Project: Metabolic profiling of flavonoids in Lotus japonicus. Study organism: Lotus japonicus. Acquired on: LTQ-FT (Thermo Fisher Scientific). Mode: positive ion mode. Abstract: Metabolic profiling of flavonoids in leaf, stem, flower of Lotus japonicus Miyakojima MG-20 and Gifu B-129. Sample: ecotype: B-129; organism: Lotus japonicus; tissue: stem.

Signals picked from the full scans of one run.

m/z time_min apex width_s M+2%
250.2103 18.53 3.9e4 7 -
323.0886 18.53 3.5e4 7 -
323.0887 18.59 4.2e4 15 -
295.2684 18.61 6.3e4 8 -
587.2475 18.63 3.6e4 8 -
444.1495 18.66 1.4e5 10 -
252.2179 18.66 9.1e4 23 -
272.1924 18.66 3.6e4 10 -
422.1675 18.68 4.1e4 10 -
279.1561 18.70 3.5e4 4 -
284.1115 18.74 5.8e4 7 -
262.1295 18.74 4.0e4 6 -
272.1924 18.77 3.8e4 11 -
295.2684 18.78 6.0e4 10 -
279.1561 18.80 7.8e4 9 -
284.1116 18.82 6.3e4 8 -
262.1295 18.82 4.7e4 11 -
545.2343 18.82 2.6e4 9 -
272.1929 18.83 3.1e4 3 -
277.1402 18.85 5.6e4 4 -
260.1138 18.85 4.0e4 4 -
282.0959 18.85 3.8e4 4 -
279.1562 18.89 6.4e4 8 -
260.1138 18.91 1.4e5 3 -
295.2685 18.91 6.0e4 28 -
252.2179 18.93 7.7e4 14 -
543.2189 18.93 7.0e4 13 -
305.1719 18.94 4.7e4 4 -
368.0335 18.94 4.1e4 28 -
272.1925 18.94 3.1e4 9 -
301.1271 18.94 2.7e4 9 -
301.1407 18.96 4.5e4 5 -
560.2346 18.96 2.4e4 8 -
598.2142 18.97 2.6e4 9 -
521.2368 18.99 1.0e5 12 -
538.2634 18.99 3.6e4 15 -
538.2526 19.01 6.2e4 10 -
619.2224 19.01 2.3e4 17 -
519.2103 19.02 1.2e5 6 -
252.2180 19.02 7.4e4 8 -
283.0994 19.05 9.2e4 10 -
301.1408 19.05 8.8e4 6 -
298.0701 19.05 6.4e4 20 -
536.2364 19.05 5.6e4 6 15
681.2326 19.05 5.5e4 16 -
250.2104 19.05 5.1e4 34 -
670.7582 19.05 2.4e4 16 -
305.1721 19.06 1.3e5 17 -
259.6090 19.06 3.5e4 14 -
660.7549 19.06 3.2e4 13 -
1056.4126 19.06 2.9e4 13 -
804.7860 19.06 2.3e4 14 -
940.3428 19.06 2.1e4 12 -
679.7326 19.08 1.3e5 15 -
926.8583 19.08 7.1e4 14 -
270.6034 19.08 4.4e4 17 -
268.1246 19.08 4.3e4 15 -
675.2310 19.08 3.3e4 13 -
421.6230 19.08 3.1e4 20 -
545.6774 19.08 2.7e4 16 -
935.3456 19.08 2.5e4 13 -
322.2965 19.08 2.4e4 74 -
546.1814 19.09 1.4e5 16 -
675.7355 19.09 1.4e5 14 -
259.6110 19.09 8.7e4 15 -
809.2867 19.09 7.9e4 14 -
551.1765 19.09 7.8e4 17 -
259.6121 19.09 7.1e4 15 -
270.6022 19.09 5.5e4 15 -
422.1679 19.09 5.0e4 16 -
938.8420 19.09 3.8e4 13 -
268.1259 19.09 3.2e4 13 -
557.1779 19.11 5.6e4 16 -
420.6245 19.11 5.3e4 21 -
581.1438 19.11 2.5e4 17 -
667.7318 19.11 2.4e4 14 -
805.2895 19.12 6.2e4 14 -
409.1428 19.12 3.9e4 20 -
459.1998 19.12 3.7e4 11 -
562.2144 19.12 3.2e4 9 -
934.8440 19.12 2.8e4 14 -
680.7306 19.14 7.5e4 15 -
416.6275 19.14 5.1e4 19 -
572.1333 19.14 3.6e4 21 -
682.2324 19.14 3.0e4 16 -
563.1862 19.15 7.4e4 20 -
868.3931 19.15 3.2e4 22 -
552.6780 19.15 2.3e4 16 -
627.1415 19.15 2.2e4 21 -
252.2180 19.17 8.5e4 7 -
279.0876 19.17 6.2e4 23 -
940.4770 19.17 2.2e4 25 -
370.0304 19.17 2.2e4 28 -
408.6411 19.19 1.0e5 22 -
543.1797 19.19 3.0e4 21 -
603.1744 19.20 2.4e4 21 -
287.0738 19.20 2.1e4 26 -
355.1516 19.22 5.9e4 9 -
408.1519 19.22 2.5e4 16 -
939.9755 19.22 2.5e4 25 -
569.7350 19.22 2.3e4 6 -
250.2104 19.23 4.6e4 6 -
1118.7305 19.23 2.8e4 157 -
277.1370 19.25 2.9e4 6 -
283.0999 19.26 4.1e4 10 -
814.9934 19.28 2.2e4 32 -
711.2860 19.28 2.1e4 7 -
502.1555 19.31 1.1e5 8 -
252.2179 19.31 9.0e4 7 -
301.1269 19.31 3.9e4 4 -
497.2001 19.31 3.0e4 8 -
382.1724 19.32 3.2e4 9 -
560.2342 19.32 2.4e4 9 -
295.2684 19.34 6.4e4 9 -
301.1269 19.37 3.6e4 4 -
324.1301 19.39 4.0e4 6 -
282.0956 19.51 8.9e4 5 -
252.2179 19.55 9.1e4 17 -
279.0870 19.55 2.9e4 6 -
278.1437 19.55 2.6e4 4 -
505.3636 19.55 2.6e4 25 -
1123.6861 19.56 1.2e5 138 25
502.2532 19.56 9.4e4 9 -
501.2078 19.56 3.7e4 6 -
368.0334 19.56 3.0e4 7 -
810.4192 19.58 1.4e5 744 -
279.0876 19.58 5.2e4 5 -
305.1714 19.58 4.2e4 6 -
291.0710 19.58 2.8e4 6 -
939.9756 19.58 2.5e4 7 -
261.1172 19.59 9.7e4 4 -
283.0991 19.59 9.3e4 7 -
420.6246 19.59 6.8e4 27 -
541.1904 19.59 5.1e4 5 -
409.1426 19.59 4.1e4 6 -
816.9900 19.59 2.9e4 6 -
603.1747 19.59 2.6e4 8 -
869.3957 19.59 2.3e4 7 -
270.6019 19.61 7.1e4 7 -
388.1258 19.61 2.3e4 8 -
354.0526 19.61 2.2e4 8 -
545.6775 19.62 1.3e5 5 -
572.1335 19.62 6.9e4 6 -
531.2006 19.62 3.9e4 10 -
417.1290 19.62 2.6e4 8 -
543.1799 19.62 2.4e4 28 -
547.6843 19.62 2.2e4 7 -
271.1927 19.62 2.1e4 6 -
549.6790 19.62 2.1e4 20 -
675.2313 19.64 1.3e5 6 -
551.6787 19.64 1.2e5 23 -
798.3071 19.64 1.1e5 22 -
804.7857 19.64 7.6e4 8 -
669.2538 19.64 3.6e4 6 -
422.6226 19.64 3.0e4 8 -
542.1952 19.64 2.5e4 10 -
809.7891 19.65 1.2e5 21 -
298.0702 19.65 7.7e4 11 -
811.2864 19.65 7.5e4 21 -
934.8453 19.65 4.7e4 20 -
268.1221 19.65 2.3e4 5 -
680.2346 19.67 1.4e5 23 -
268.1246 19.67 6.5e4 5 -
1056.4144 19.67 3.7e4 19 -
681.7313 19.69 8.3e4 21 -
270.6023 19.69 7.8e4 19 -
660.7551 19.69 7.1e4 23 -
563.1864 19.69 6.0e4 26 -
809.3183 19.69 5.4e4 21 -
279.1450 19.69 2.9e4 20 -
659.7612 19.69 2.9e4 21 -
546.1700 19.69 2.2e4 21 -
1037.4400 19.70 5.1e4 14 -
269.0981 19.70 3.4e4 9 -
545.1839 19.70 2.4e4 21 -
668.7529 19.71 1.1e5 22 -
938.8422 19.71 4.8e4 21 -
1101.7032 19.71 4.7e4 313 -
927.3605 19.71 3.5e4 19 -
538.6857 19.71 2.6e4 8 -
797.2785 19.71 2.3e4 21 -
1045.9536 19.73 4.7e4 13 -
1037.9418 19.73 2.8e4 14 -
1054.9689 19.73 2.8e4 14 -
320.1468 19.73 2.5e4 7 -
822.2943 19.73 2.4e4 11 -
995.4116 19.73 2.2e4 8 -
520.2030 19.73 2.2e4 16 -
301.1409 19.74 1.0e5 9 -
671.2601 19.74 3.9e4 21 -
530.2065 19.74 2.8e4 23 -
439.1952 19.74 2.4e4 8 -
1057.4214 19.74 2.4e4 16 -
277.1469 19.74 2.1e4 9 -
259.6089 19.76 1.2e5 18 -
661.2568 19.76 3.8e4 23 -
268.1247 19.78 6.6e4 13 -
939.8432 19.78 4.0e4 22 -
1054.4670 19.78 3.9e4 10 -
519.2432 19.78 3.9e4 18 -
681.2765 19.78 3.5e4 10 -
332.1722 19.78 3.2e4 14 -
277.1344 19.78 2.7e4 11 -
797.7801 19.78 2.4e4 20 -
540.1917 19.78 2.2e4 18 -
1102.7067 19.79 3.3e4 318 -
277.1449 19.79 2.6e4 16 -
282.1006 19.79 2.1e4 7 -
809.2874 19.80 1.4e5 21 -
552.1763 19.80 1.3e5 23 -
271.1892 19.80 1.1e5 7 -
298.0702 19.80 8.8e4 13 -
268.1252 19.80 6.7e4 13 -
1038.4450 19.80 2.8e4 14 -
790.8107 19.80 2.8e4 16 -
269.0989 19.80 2.2e4 10 -
539.1986 19.82 1.5e5 22 -
676.2375 19.82 1.2e5 22 -
536.2369 19.82 9.5e4 6 -
301.1409 19.82 9.4e4 9 -
670.7582 19.82 6.2e4 22 -
682.2326 19.82 4.9e4 22 -
538.1839 19.82 4.7e4 23 -
939.3441 19.82 4.6e4 20 -
421.6231 19.82 4.1e4 18 -
1056.9172 19.82 3.6e4 19 -
269.0985 19.82 3.3e4 19 -
667.7320 19.82 3.2e4 20 -
810.7878 19.83 7.1e4 21 -
298.1048 19.83 5.2e4 9 -
319.1515 19.83 2.4e4 18 -
266.2338 19.85 1.4e5 5 -
541.1922 19.85 1.1e5 21 -
926.8590 19.85 4.4e4 18 -
557.1781 19.87 6.4e4 22 -
798.8089 19.87 4.4e4 21 -
790.3085 19.87 2.6e4 12 -
806.7939 19.87 2.3e4 18 -
282.1013 19.87 2.3e4 8 -
538.6857 19.88 2.3e4 8 -
609.1925 19.88 2.3e4 16 -
811.7879 19.89 4.9e4 10 -
250.2105 19.89 4.5e4 52 -
940.8417 19.89 3.0e4 19 -
422.6224 19.89 2.6e4 12 -
603.1749 19.89 2.2e4 13 -
822.2967 19.89 2.2e4 7 -
260.1115 19.91 6.4e4 4 -
868.3936 19.91 4.8e4 28 -
583.1923 19.91 2.4e4 14 -
416.6275 19.93 5.9e4 26 -
283.0995 19.94 1.1e5 6 -
408.6411 19.96 1.1e5 10 -
279.0875 19.96 6.0e4 7 -
421.1263 19.96 2.3e4 9 -
1125.6922 19.97 2.7e4 73 -
291.0709 19.97 2.5e4 8 -
940.4767 19.97 2.2e4 10 -
355.1515 19.99 1.0e5 10 -
546.2799 19.99 7.2e4 9 -
368.0334 20.00 3.1e4 11 -
816.9897 20.00 2.1e4 12 -
295.2685 20.10 6.0e4 20 -
492.1859 20.10 4.2e4 9 -
272.1924 20.11 4.0e4 18 -
250.2104 20.23 4.1e4 20 -
272.1924 20.23 3.9e4 9 -
439.1942 20.23 3.3e4 12 -
444.1495 20.23 2.4e4 12 -
422.1675 20.24 4.1e4 12 -
446.1651 20.25 3.8e4 10 -
441.2097 20.27 6.0e4 11 -
295.2684 20.32 6.1e4 9 -
470.3591 20.33 2.7e4 85 -
295.2684 20.38 6.6e4 9 -
272.1924 20.45 4.4e4 38 -
350.1459 20.52 1.1e5 5 -
295.2684 20.52 6.2e4 8 -
252.2179 20.56 8.4e4 11 -
687.2141 20.58 1.5e5 10 6
355.1014 20.58 1.2e5 12 -
505.3634 20.59 4.1e4 93 -
333.1194 20.59 3.2e4 11 -
252.2179 20.62 8.3e4 4 -
295.2684 20.70 6.5e4 10 -
250.2104 20.70 4.3e4 15 -
439.1942 20.77 2.2e4 13 -
436.1767 20.81 3.2e4 16 -
469.3557 20.86 7.9e4 85 -
295.2684 20.86 6.1e4 6 -
252.2179 20.96 9.0e4 21 -
295.2684 20.99 6.3e4 10 -
250.2103 21.02 4.5e4 34 -
272.1924 21.05 4.7e4 8 -
417.1521 21.08 1.0e5 8 -
252.2179 21.08 8.9e4 9 -
281.1606 21.08 3.7e4 6 -
595.1473 21.11 1.1e5 11 6
303.1426 21.13 2.4e4 10 -
272.1924 21.21 4.3e4 10 -
284.2078 21.25 2.9e4 7 -
260.1139 21.27 2.4e4 24 -
252.2179 21.30 8.6e4 35 -
295.2684 21.30 5.7e4 30 -
261.1319 21.30 4.6e4 4 -
353.0857 21.30 4.3e4 10 -
439.1941 21.32 7.4e4 9 -
444.1495 21.32 4.9e4 9 -
482.1889 21.34 2.5e4 9 -
256.1765 21.35 4.3e4 5 -
285.2112 21.41 3.7e4 6 -
480.1731 21.43 1.2e5 9 -
485.1286 21.43 1.0e5 9 -
436.1766 21.43 3.4e4 10 -
571.0660 21.43 2.8e4 8 -
942.3138 21.43 2.5e4 7 -
947.2695 21.43 2.1e4 8 -
250.2106 21.49 3.4e4 4 -
284.2040 21.49 2.4e4 7 -
262.1352 21.57 2.8e4 30 -
332.1829 21.57 2.2e4 11 -
272.1923 21.65 3.8e4 5 -
525.1770 21.65 2.1e4 10 -
250.2103 21.70 3.9e4 16 -
267.2369 21.70 2.8e4 11 -
284.2040 21.70 2.3e4 5 -
285.2112 21.74 5.3e4 12 -
257.1798 21.74 2.1e4 20 -
456.1452 21.81 2.1e4 12 -
250.2103 21.84 3.9e4 9 -
1118.7292 21.85 2.4e4 29 -
374.1712 21.87 2.9e4 8 -
409.1834 21.87 2.5e4 8 -
259.1162 21.88 2.4e4 7 -
256.1077 21.88 2.1e4 10 -
814.9917 21.90 2.8e4 9 84
252.2179 21.91 6.8e4 13 -
295.2684 21.96 5.6e4 13 -
644.8256 21.96 3.2e4 7 -
295.2684 22.02 5.0e4 7 -
316.2129 22.07 3.7e4 4 -
272.1924 22.07 3.3e4 9 -
516.2690 22.09 2.3e4 10 -
370.2908 22.12 5.8e4 5 -
469.3558 22.15 1.2e5 34 -
316.2132 22.15 8.0e4 6 -
478.9885 22.15 2.9e4 167 -
295.2685 22.20 3.8e4 8 -
505.1340 22.25 3.2e4 10 -
500.1786 22.28 5.7e4 9 -
252.2179 22.33 6.2e4 4 -
295.2684 22.36 5.5e4 13 -
284.2079 22.37 1.1e5 26 -
252.2179 22.37 7.1e4 8 -
338.1458 22.42 4.1e4 5 -
380.1930 22.44 2.5e4 9 -
385.1484 22.45 3.2e4 10 -
295.2684 22.48 6.1e4 5 -
250.2104 22.52 4.4e4 18 -
456.1454 22.53 3.3e4 9 -
295.2684 22.55 6.0e4 8 -
267.2370 22.55 3.2e4 8 -
737.1755 22.55 2.4e4 13 -
1123.6865 22.58 1.1e5 103 -
252.2180 22.58 8.4e4 14 -
812.9964 22.60 2.1e4 6 -
285.1146 22.61 4.8e4 5 -
814.9939 22.61 4.1e4 7 102
256.1765 22.61 3.4e4 13 -
411.0761 22.61 3.1e4 8 -
818.9890 22.61 2.3e4 6 -
376.0341 22.61 2.3e4 63 -
810.9208 22.62 1.3e5 518 -
423.6482 22.62 5.4e4 25 -
281.1032 22.62 3.7e4 8 -
480.9859 22.62 3.5e4 168 -
607.2062 22.62 3.0e4 10 -
545.2204 22.62 2.7e4 9 -
1118.7331 22.62 2.6e4 13 -
425.6460 22.62 2.2e4 10 -
411.6648 22.64 1.0e5 14 -
419.6511 22.64 5.7e4 23 -
573.2538 22.64 4.3e4 10 -
578.2090 22.64 2.5e4 10 -
611.2910 22.64 2.1e4 25 -
250.2105 22.66 5.8e4 28 -
300.0858 22.66 4.0e4 5 -
378.0310 22.66 2.5e4 91 -
424.6466 22.67 3.8e4 23 -
815.3664 22.67 3.5e4 15 -
542.2153 22.67 3.0e4 17 -
414.1392 22.67 2.6e4 9 -
808.3359 22.69 4.1e4 18 -
837.2901 22.69 3.9e4 19 -
272.6194 22.69 3.5e4 5 -
803.8274 22.69 2.8e4 15 -
595.1485 22.69 2.5e4 11 -
424.1761 22.69 2.5e4 4 -
409.1838 22.69 2.3e4 10 -
272.6154 22.69 2.2e4 14 -
